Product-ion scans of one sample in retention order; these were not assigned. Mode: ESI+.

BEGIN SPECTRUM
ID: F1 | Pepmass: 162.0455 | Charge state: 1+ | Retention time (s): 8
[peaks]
55.9353 : 10; 57.0707 : 11; 72.0452 : 8
80.9457 : 8; 84.9603 : 100; 89.0603 : 13
90.9483 : 11; 98.9870 : 14; 102.9708 : 17
105.0339 : 41; 114.9566 : 7; 116.9664 : 17
116.9974 : 26; 120.9810 : 8; 121.0190 : 12
135.0078 : 27; 135.9454 : 17; 139.0295 : 73
139.9822 : 61; 141.0251 : 18; 144.9920 : 13
162.0457 : 13
END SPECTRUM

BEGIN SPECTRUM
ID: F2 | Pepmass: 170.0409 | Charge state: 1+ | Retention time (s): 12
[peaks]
89.0715 : 4; 101.0201 : 8; 116.9622 : 3
118.0352 : 5; 119.0305 : 50; 120.0311 : 7
121.0280 : 4; 128.0195 : 12; 129.0147 : 11
129.0203 : 5; 130.0170 : 7; 137.0409 : 16
146.0300 : 12; 147.0252 : 100; 148.0262 : 17
149.0228 : 7; 165.0357 : 13
END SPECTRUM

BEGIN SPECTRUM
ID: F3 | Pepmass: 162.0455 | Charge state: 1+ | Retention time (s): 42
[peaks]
57.0707 : 11; 61.0405 : 6; 80.9458 : 12
84.9603 : 100; 89.0603 : 11; 90.9484 : 5
98.9871 : 19; 102.9708 : 15; 105.0339 : 30
107.9510 : 5; 114.9567 : 7; 116.9664 : 16
116.9975 : 28; 120.9812 : 7; 121.0190 : 14
135.0079 : 16; 135.9456 : 9; 139.0295 : 67
139.9823 : 56; 141.0251 : 20; 144.9922 : 14
162.0454 : 11
END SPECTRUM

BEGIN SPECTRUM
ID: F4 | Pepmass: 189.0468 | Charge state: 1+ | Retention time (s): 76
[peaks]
58.0660 : 41; 83.0612 : 13; 90.9483 : 8
105.9634 : 7; 119.0306 : 19; 121.9664 : 9
129.0148 : 9; 137.0409 : 7; 139.9822 : 5
147.0252 : 100; 148.0259 : 19; 148.9772 : 11
149.0139 : 6; 149.0227 : 17; 149.9722 : 16
161.0519 : 19; 165.0359 : 12; 166.9877 : 12
167.0245 : 9; 167.9771 : 8; 167.9831 : 23
179.0626 : 8
END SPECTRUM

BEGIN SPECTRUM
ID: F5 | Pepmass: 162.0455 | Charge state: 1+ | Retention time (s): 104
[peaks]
57.0707 : 12; 72.0451 : 8; 80.9457 : 14
84.9603 : 100; 89.0603 : 14; 98.9871 : 15
101.9867 : 6; 102.9707 : 17; 105.0339 : 38
114.9566 : 6; 116.9666 : 16; 116.9975 : 28
120.9811 : 8; 121.0190 : 15; 135.0077 : 20
135.9455 : 8; 138.9860 : 9; 139.0295 : 85
139.9822 : 79; 141.0251 : 18; 144.9923 : 15
162.0456 : 11
END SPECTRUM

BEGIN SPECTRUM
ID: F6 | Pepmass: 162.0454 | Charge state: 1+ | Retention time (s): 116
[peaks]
55.0551 : 6; 55.9352 : 6; 57.0707 : 13
72.0452 : 8; 80.9458 : 9; 84.9603 : 98
89.0603 : 11; 98.9871 : 21; 101.9868 : 9
102.9707 : 22; 105.0339 : 29; 116.9666 : 21
116.9975 : 22; 121.0191 : 14; 135.0079 : 24
135.9454 : 7; 138.9864 : 7; 139.0295 : 100
139.9823 : 80; 141.0251 : 21; 144.9923 : 14
162.0454 : 16
END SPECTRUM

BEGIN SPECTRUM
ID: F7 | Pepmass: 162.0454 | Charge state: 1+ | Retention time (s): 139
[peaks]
55.0551 : 7; 57.0707 : 15; 72.0451 : 7
80.9457 : 7; 84.9603 : 65; 89.0603 : 17
98.9871 : 12; 102.9708 : 11; 105.0340 : 30
107.0707 : 5; 116.9665 : 14; 116.9976 : 17
121.0191 : 14; 135.0079 : 17; 138.0341 : 8
139.0295 : 100; 139.9823 : 51; 140.0298 : 7
140.9819 : 4; 141.0252 : 19; 144.9924 : 6
162.0453 : 15
END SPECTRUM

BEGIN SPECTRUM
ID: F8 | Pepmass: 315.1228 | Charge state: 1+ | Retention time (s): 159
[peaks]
83.0223 : 3; 105.0339 : 12; 149.0598 : 100
150.0632 : 11; 228.0907 : 5; 232.9277 : 4
256.0860 : 6
END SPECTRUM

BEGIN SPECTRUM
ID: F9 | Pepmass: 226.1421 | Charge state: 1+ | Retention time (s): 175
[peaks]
84.9603 : 47; 90.9772 : 78; 98.9871 : 14
101.9867 : 10; 102.9708 : 6; 114.9566 : 6
116.9974 : 12; 128.9511 : 9; 135.0078 : 8
143.9969 : 15; 144.9922 : 69; 158.9642 : 7
161.9697 : 11; 162.0076 : 13; 163.0027 : 100
163.9403 : 24; 163.9652 : 6; 181.0132 : 7
181.9508 : 5; 186.9564 : 6; 208.1310 : 22
226.1416 : 16
END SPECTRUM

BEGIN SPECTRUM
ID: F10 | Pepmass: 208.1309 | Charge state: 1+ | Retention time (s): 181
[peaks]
84.9603 : 53; 89.0603 : 2; 102.9707 : 7
125.9865 : 12; 143.9969 : 20; 146.0299 : 4
158.9880 : 2; 186.9829 : 3; 208.1310 : 100
END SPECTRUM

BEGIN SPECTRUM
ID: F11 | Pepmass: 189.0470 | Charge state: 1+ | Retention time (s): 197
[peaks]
58.0660 : 22; 62.9826 : 6; 83.0223 : 7
88.9532 : 8; 105.9634 : 6; 119.0305 : 25
120.0314 : 5; 121.9665 : 5; 129.0148 : 13
147.0252 : 100; 148.0188 : 7; 148.0262 : 17
148.9774 : 11; 149.0140 : 13; 149.0230 : 20
149.9723 : 6; 161.0521 : 23; 165.0358 : 13
166.0294 : 6; 166.9877 : 10; 167.0244 : 12
167.9833 : 6
END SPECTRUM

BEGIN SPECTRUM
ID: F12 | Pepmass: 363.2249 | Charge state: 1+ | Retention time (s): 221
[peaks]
57.0707 : 13; 67.8818 : 5; 80.9485 : 16
82.9455 : 6; 90.9772 : 94; 95.9700 : 6
105.0702 : 7; 124.0907 : 6; 125.0701 : 6
131.9900 : 6; 139.8393 : 7; 146.9834 : 6
149.0232 : 9; 158.9642 : 23; 177.9245 : 6
191.1157 : 37; 194.1154 : 23; 200.2344 : 6
210.1103 : 36; 226.9515 : 11; 341.1705 : 8
363.2255 : 100
END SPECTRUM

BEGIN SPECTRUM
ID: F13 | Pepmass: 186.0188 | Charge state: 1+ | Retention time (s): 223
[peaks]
81.0705 : 9; 84.9603 : 100; 98.9871 : 20
101.9867 : 10; 102.9707 : 20; 105.9351 : 5
114.9566 : 5; 116.9520 : 8; 116.9975 : 30
117.9598 : 5; 118.9675 : 4; 119.9754 : 4
119.9969 : 5; 120.9810 : 7; 135.0078 : 26
144.9921 : 29; 146.0296 : 5; 147.0251 : 8
162.0074 : 5; 163.0026 : 53; 163.1151 : 6
163.9403 : 7
END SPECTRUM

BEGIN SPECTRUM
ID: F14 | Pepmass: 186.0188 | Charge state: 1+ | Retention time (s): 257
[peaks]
81.0705 : 9; 84.9603 : 100; 85.0654 : 3
98.9871 : 22; 101.9866 : 9; 102.9707 : 19
105.9352 : 4; 114.9567 : 3; 116.9520 : 8
116.9974 : 28; 118.9675 : 5; 119.9971 : 5
120.9810 : 8; 134.9625 : 4; 135.0079 : 22
143.9968 : 5; 144.9921 : 27; 146.0299 : 5
147.0251 : 4; 162.0076 : 3; 163.0027 : 52
163.9403 : 4
END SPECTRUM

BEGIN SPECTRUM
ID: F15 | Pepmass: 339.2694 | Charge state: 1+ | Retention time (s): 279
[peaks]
66.0256 : 1; 80.9486 : 2; 82.9455 : 1
90.9772 : 5; 118.8592 : 1; 204.9571 : 1
228.9171 : 1; 309.8360 : 1; 339.2701 : 100
END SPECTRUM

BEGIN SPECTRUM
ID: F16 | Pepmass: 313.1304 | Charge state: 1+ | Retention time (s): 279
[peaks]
268.0969 : 100; 269.1002 : 11; 286.1074 : 18
END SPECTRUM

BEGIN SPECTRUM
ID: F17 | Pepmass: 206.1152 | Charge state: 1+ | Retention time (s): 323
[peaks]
73.0655 : 5; 80.9486 : 6; 84.9603 : 100
102.9707 : 13; 115.9643 : 3; 120.9811 : 4
125.9865 : 29; 143.9969 : 35; 162.0074 : 3
179.0858 : 3; 206.1152 : 17
END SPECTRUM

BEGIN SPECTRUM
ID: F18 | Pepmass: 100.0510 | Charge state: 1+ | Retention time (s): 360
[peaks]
59.0612 : 100; 60.0452 : 39; 61.0404 : 18
73.0403 : 12; 83.0861 : 4; 100.0510 : 9
END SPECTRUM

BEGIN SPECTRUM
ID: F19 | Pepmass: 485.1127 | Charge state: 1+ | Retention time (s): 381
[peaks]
50.9970 : 5; 64.9783 : 13; 69.9987 : 6
80.0923 : 7; 90.9774 : 9; 91.8879 : 16
92.8699 : 6; 128.1135 : 6; 134.1725 : 6
168.9814 : 9; 252.7699 : 7; 405.3127 : 7
485.1126 : 100
END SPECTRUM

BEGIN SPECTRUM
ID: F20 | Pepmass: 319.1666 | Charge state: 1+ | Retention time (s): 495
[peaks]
64.9781 : 4; 90.9772 : 44; 182.8943 : 5
184.8890 : 100; 250.9153 : 3; 252.8766 : 15
319.1664 : 99
END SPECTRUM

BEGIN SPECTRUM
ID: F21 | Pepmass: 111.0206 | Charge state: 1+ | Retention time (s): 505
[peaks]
56.9656 : 24; 60.0452 : 4; 61.0404 : 12
68.0083 : 19; 69.0454 : 7; 70.0659 : 4
77.0135 : 39; 77.9995 : 7; 83.0611 : 7
86.0187 : 14; 87.0047 : 67; 88.0048 : 100
89.0025 : 44; 93.0453 : 4; 96.0098 : 6
97.0100 : 56; 98.0078 : 23
END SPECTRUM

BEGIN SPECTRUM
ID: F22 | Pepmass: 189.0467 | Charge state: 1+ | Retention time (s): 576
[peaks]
58.0659 : 32; 83.0223 : 6; 83.0611 : 8
88.9532 : 6; 90.9483 : 7; 119.0304 : 20
121.9666 : 6; 129.0149 : 11; 137.0411 : 7
147.0251 : 100; 147.9933 : 10; 148.0255 : 20
148.9771 : 17; 149.0141 : 7; 149.0227 : 19
149.9613 : 13; 149.9724 : 24; 161.0519 : 21
165.0359 : 10; 166.9876 : 17; 167.0246 : 11
167.9830 : 20
END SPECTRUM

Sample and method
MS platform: Q Exactive
Study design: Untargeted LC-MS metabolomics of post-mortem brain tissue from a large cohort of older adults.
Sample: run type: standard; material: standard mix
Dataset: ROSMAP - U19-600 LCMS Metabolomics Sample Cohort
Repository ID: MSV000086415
